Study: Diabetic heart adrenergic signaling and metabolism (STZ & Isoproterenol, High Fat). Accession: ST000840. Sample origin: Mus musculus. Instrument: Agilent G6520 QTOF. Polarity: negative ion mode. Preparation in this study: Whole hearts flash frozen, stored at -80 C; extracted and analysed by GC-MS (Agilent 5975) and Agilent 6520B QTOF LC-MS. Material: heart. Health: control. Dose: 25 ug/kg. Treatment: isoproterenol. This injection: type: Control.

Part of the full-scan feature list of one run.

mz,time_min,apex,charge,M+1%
269.119,4.89,1.6e3,-,-
407.135,4.90,1.2e3,-,-
282.069,4.92,3.0e3,-,-
794.486,4.92,1.4e3,-,-
170.001,4.92,1.2e3,-,-
343.103,4.92,1.2e3,-,-
301.074,4.92,1.0e3,-,-
337.222,4.92,8.5e2,-,-
716.494,4.92,8.4e2,-,-
229.070,4.92,8.1e2,-,-
168.996,4.94,2.5e3,-,-
220.134,4.94,1.3e3,-,-
318.045,4.94,8.1e2,-,-
185.143,4.95,2.9e3,-,-
898.456,4.95,2.2e3,-,-
995.548,4.95,1.5e3,-,-
267.213,4.95,8.7e2,-,-
761.550,4.95,8.2e2,-,-
777.484,4.97,1.9e3,-,-
264.043,4.97,1.3e3,-,-
379.340,4.97,1.2e3,-,-
147.986,4.97,1.1e3,-,-
127.005,4.97,8.4e2,-,-
294.164,4.99,3.3e3,-,-
236.092,4.99,2.5e3,-,-
824.531,4.99,9.1e2,1,50
237.136,5.00,2.6e3,-,-
901.461,5.00,9.6e2,1,59
322.044,5.00,9.1e2,-,-
814.519,5.00,8.5e2,-,-
777.490,5.02,2.0e3,-,-
1033.602,5.02,1.1e3,1,56
271.214,5.04,3.0e3,1,26
940.560,5.04,1.1e3,-,-
359.120,5.04,9.4e2,-,-
918.636,5.04,9.0e2,-,-
311.206,5.05,3.8e3,1,23
271.212,5.07,2.8e3,1,27
241.079,5.07,1.5e3,-,-
176.034,5.09,1.1e3,-,-
802.532,5.09,8.3e2,-,-
213.951,5.10,1.9e3,-,-
98.000,5.10,1.7e3,-,-
959.938,5.10,1.4e3,-,-
1069.575,5.10,9.4e2,-,-
381.101,5.12,1.0e3,-,-
452.117,5.12,9.5e2,-,-
311.270,5.12,9.4e2,-,-
436.145,5.14,2.6e3,-,-
900.458,5.14,1.8e3,-,-
778.493,5.14,1.5e3,-,-
501.276,5.15,1.5e3,-,-
832.593,5.15,1.4e3,-,-
269.217,5.17,1.4e3,-,-
1088.634,5.17,1.3e3,-,-
97.021,5.19,1.6e3,-,-
473.161,5.19,1.6e3,-,-
899.458,5.19,1.3e3,-,-
113.045,5.19,8.1e2,-,-
150.030,5.19,7.9e2,-,-
993.546,5.20,2.5e3,1,67
381.107,5.20,1.2e3,-,-
737.506,5.22,1.4e3,-,-
300.075,5.22,1.0e3,-,-
938.599,5.24,2.6e3,-,-
769.500,5.24,2.1e3,-,-
1051.026,5.24,1.6e3,-,-
1089.636,5.24,9.3e2,-,-
833.599,5.24,8.5e2,-,-
917.634,5.27,1.2e3,-,-
810.476,5.27,1.1e3,-,-
313.218,5.27,8.1e2,-,-
501.259,5.29,1.1e3,-,-
359.108,5.29,8.9e2,-,-
353.325,5.32,3.4e3,-,-
169.112,5.32,2.4e3,-,-
499.260,5.32,9.0e2,-,-
199.156,5.32,8.2e2,-,-
89.036,5.34,2.7e3,-,-
158.114,5.34,1.2e3,-,-
251.187,5.34,8.5e2,-,-
939.598,5.34,8.1e2,-,-
806.514,5.35,9.0e2,-,-
149.037,5.35,8.9e2,-,-
936.862,5.35,8.0e2,-,-
496.139,5.37,1.2e3,-,-
271.090,5.37,1.1e3,-,-
354.328,5.37,1.1e3,-,-
278.205,5.37,1.0e3,-,-
770.485,5.39,1.3e3,-,-
203.984,5.39,8.3e2,-,-
789.493,5.39,8.2e2,-,-
769.493,5.42,2.5e3,-,-
341.063,5.42,1.6e3,-,-
343.101,5.42,1.3e3,-,-
893.554,5.42,1.1e3,-,-
474.173,5.42,1.1e3,-,-
501.223,5.42,8.7e2,-,-
961.604,5.44,3.8e3,1,61
211.990,5.44,3.4e3,-,-
